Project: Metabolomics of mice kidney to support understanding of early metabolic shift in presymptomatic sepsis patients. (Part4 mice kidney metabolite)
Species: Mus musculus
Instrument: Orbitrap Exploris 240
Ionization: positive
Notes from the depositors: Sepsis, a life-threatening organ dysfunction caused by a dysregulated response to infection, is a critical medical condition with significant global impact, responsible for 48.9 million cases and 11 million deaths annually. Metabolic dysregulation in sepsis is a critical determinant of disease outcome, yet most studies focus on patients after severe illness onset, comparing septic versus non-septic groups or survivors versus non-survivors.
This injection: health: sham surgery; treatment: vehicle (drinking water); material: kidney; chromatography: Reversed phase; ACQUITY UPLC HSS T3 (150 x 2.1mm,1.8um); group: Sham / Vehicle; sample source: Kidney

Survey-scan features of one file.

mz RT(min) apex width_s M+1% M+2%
746.879 9.23 1.0e6 14 - -
791.034 9.23 9.9e5 6 - -
675.510 9.23 8.8e5 9 64 -
886.727 9.23 8.4e5 7 - -
749.401 9.23 8.2e5 15 - -
790.202 9.23 6.6e5 5 - -
749.769 9.23 6.2e5 6 - -
748.667 9.23 6.0e5 9 - -
750.557 9.23 5.3e5 13 73 -
713.079 9.23 5.1e5 4 - -
793.255 9.23 5.0e5 5 - -
711.830 9.23 5.0e5 15 - -
712.181 9.23 4.9e5 10 - -
945.110 9.23 4.7e5 5 194 -
887.853 9.23 4.7e5 13 - -
750.661 9.23 4.7e5 7 - -
833.922 9.23 4.6e5 11 - -
887.977 9.23 4.4e5 8 - -
789.980 9.23 4.4e5 11 - -
946.910 9.23 4.2e5 6 - -
747.983 9.23 4.0e5 13 - -
711.483 9.23 3.1e5 7 - -
834.216 9.24 2.4e6 12 - -
886.479 9.24 2.1e6 4 - -
709.486 9.24 1.6e6 11 - -
788.260 9.24 1.4e6 10 73 43
749.453 9.24 1.3e6 3 - -
945.243 9.24 1.2e6 7 - -
834.627 9.24 9.9e5 10 76 -
711.982 9.24 9.8e5 9 - -
789.371 9.24 9.4e5 4 - -
749.243 9.24 9.4e5 9 - -
708.537 9.24 8.4e5 8 90 -
789.094 9.24 8.2e5 12 88 -
886.104 9.24 6.9e5 9 - -
946.642 9.24 6.6e5 5 - -
837.625 9.24 5.8e5 5 - -
712.131 9.24 5.7e5 9 - -
837.447 9.24 4.9e5 9 - -
946.843 9.24 4.2e5 7 - -
415.209 9.24 4.1e5 5 - -
837.212 9.24 3.7e5 13 - -
831.621 9.24 2.7e5 6 - -
380.337 9.25 2.9e6 3 24 -
460.294 9.25 2.8e6 3 24 -
834.157 9.25 2.7e6 9 - -
834.451 9.25 2.3e6 10 44 -
788.205 9.25 2.0e6 9 - -
886.228 9.25 1.9e6 9 - -
886.292 9.25 1.8e6 10 - -
709.436 9.25 1.7e6 9 72 17
787.761 9.25 1.6e6 10 220 -
834.039 9.25 1.6e6 9 - -
292.248 9.25 1.3e6 4 - -
675.558 9.25 1.3e6 9 - -
886.604 9.25 1.2e6 9 50 -
394.280 9.25 1.1e6 5 - -
487.232 9.25 1.1e6 5 - -
465.249 9.25 1.1e6 3 - -
747.825 9.25 9.6e5 5 - -
790.977 9.25 9.6e5 6 - -
749.507 9.25 9.4e5 5 55 -
887.790 9.25 9.1e5 9 - -
834.686 9.25 8.8e5 4 - -
745.669 9.25 8.1e5 7 - -
835.804 9.25 7.5e5 8 70 -
945.177 9.25 7.3e5 6 181 -
710.385 9.25 7.0e5 7 - -
363.311 9.25 6.6e5 3 - -
837.329 9.25 5.7e5 10 - -
745.720 9.25 5.6e5 7 - -
889.848 9.25 5.1e5 6 - -
711.881 9.25 5.0e5 17 - -
886.854 9.25 5.0e5 7 93 -
708.332 9.25 4.9e5 7 - -
203.086 9.25 4.9e5 10 - -
889.912 9.25 4.7e5 5 - -
675.796 9.25 4.3e5 16 - -
301.218 9.25 3.8e5 3 - -
887.915 9.25 3.8e5 4 - -
833.154 9.25 3.7e5 6 - -
752.136 9.25 3.5e5 7 - -
946.445 9.25 3.5e5 7 179 -
746.246 9.25 3.4e5 5 - -
755.816 9.25 3.1e5 7 - -
885.977 9.25 3.0e5 7 - -
313.178 9.27 2.8e6 4 18 -
787.816 9.27 2.5e6 13 54 -
886.353 9.27 2.3e6 9 21 -
183.174 9.27 2.1e6 4 - -
359.243 9.27 1.7e6 5 23 -
747.772 9.27 1.3e6 10 - -
709.085 9.27 1.3e6 9 - -
789.148 9.27 1.2e6 10 - -
835.511 9.27 1.1e6 5 - -
710.334 9.27 9.5e5 8 - -
945.376 9.27 9.1e5 10 - -
746.932 9.27 8.1e5 16 - -
887.728 9.27 7.1e5 8 - -
946.710 9.27 6.1e5 9 - -
837.507 9.27 6.0e5 12 - -
886.794 9.27 5.9e5 5 - -
945.576 9.27 5.8e5 12 - -
746.984 9.27 5.7e5 13 - -
109.101 9.27 5.5e5 4 - -
709.685 9.27 5.2e5 9 - -
749.612 9.27 5.1e5 9 - -
790.420 9.27 4.8e5 11 - -
318.245 9.27 4.6e5 3 - -
503.205 9.27 4.3e5 3 - -
888.915 9.27 4.0e5 5 - -
95.085 9.27 3.9e5 4 - -
385.293 9.27 3.7e5 3 - -
678.173 9.27 3.3e5 5 - -
675.605 9.28 1.8e6 8 - -
834.510 9.28 1.3e6 13 - -
835.569 9.28 1.1e6 11 36 63
749.191 9.28 9.0e5 8 - -
747.930 9.28 8.4e5 10 - -
790.866 9.28 7.4e5 7 87 -
710.485 9.28 6.9e5 16 - -
749.295 9.28 6.7e5 13 - -
748.981 9.28 6.7e5 5 - -
837.387 9.28 6.5e5 10 - -
708.985 9.28 4.4e5 4 - -
889.661 9.28 4.3e5 17 - -
310.238 9.28 4.1e5 3 - -
748.614 9.28 3.9e5 9 - -
323.200 9.28 3.9e5 3 - -
833.450 9.28 3.7e5 10 - -
746.405 9.29 2.4e6 10 - -
749.347 9.29 1.0e6 4 - -
268.227 9.29 9.5e5 3 - -
191.179 9.29 8.5e5 4 - -
789.204 9.29 7.2e5 16 - -
886.666 9.29 7.1e5 7 - -
675.367 9.29 6.9e5 7 - -
711.931 9.29 6.5e5 3 - -
233.190 9.29 3.7e5 3 - -
749.560 9.30 5.1e5 14 - -
792.199 9.30 4.1e5 5 - -
834.570 9.31 1.0e6 16 - -
373.306 9.31 6.0e5 3 - -
833.218 9.31 3.3e5 6 - -
429.319 9.33 5.8e5 3 - -
747.508 9.33 3.5e5 7 - -
531.258 9.34 5.5e5 4 - -
793.594 9.34 3.6e5 16 - -
542.325 9.38 3.3e5 4 - -
548.347 9.41 1.7e6 4 32 -
387.274 9.41 5.3e5 8 - -
473.345 9.41 3.5e5 3 - -
546.283 9.41 3.0e5 4 - -
427.267 9.42 2.8e6 5 26 -
422.312 9.42 1.7e6 5 24 -
405.285 9.42 7.9e5 5 - -
344.227 9.42 3.1e5 12 - -
390.358 9.43 6.2e5 10 27 -
271.191 9.43 3.6e5 4 - -
267.268 9.43 3.5e5 10 - -
293.173 9.43 2.6e5 3 - -
739.606 9.44 6.4e5 8 47 -
397.272 9.45 1.7e6 12 26 -
371.327 9.45 1.2e6 4 23 -
675.419 9.45 7.4e5 4 64 -
697.432 9.45 3.7e5 9 85 -
402.339 9.45 3.5e5 10 - -
342.309 9.46 7.7e5 10 - -
512.416 9.47 2.8e6 4 27 7
592.373 9.47 1.2e6 4 36 -
653.406 9.47 8.1e5 6 75 -
631.393 9.48 1.2e6 5 69 -
609.380 9.51 1.3e6 6 70 -
366.285 9.51 3.6e5 5 - -
587.367 9.52 1.6e6 8 71 -
565.354 9.53 1.9e6 8 67 -
556.442 9.53 1.6e6 4 29 -
636.399 9.53 1.1e6 4 32 -
258.243 9.53 8.9e5 6 16 -
616.462 9.53 2.9e5 5 - -
247.227 9.55 2.6e6 4 16 -
543.341 9.55 2.1e6 9 58 -
403.233 9.55 2.0e6 4 22 -
107.070 9.55 1.1e6 4 - -
425.215 9.55 1.0e6 4 21 -
329.160 9.55 8.1e5 4 17 -
528.411 9.55 3.4e5 3 - -
572.437 9.55 3.3e5 3 - -
269.209 9.55 3.1e5 4 - -
280.225 9.55 2.5e5 5 - -
521.327 9.56 2.0e6 8 57 -
484.385 9.56 3.8e5 4 - -
680.425 9.57 8.9e5 4 34 -
600.468 9.57 6.5e5 4 32 -
440.358 9.57 5.3e5 4 - -
433.274 9.57 3.6e5 10 57 -
499.314 9.58 1.9e6 8 57 -
291.253 9.58 1.3e6 4 16 -
396.332 9.58 6.9e5 4 - -
335.279 9.58 5.2e5 4 - -
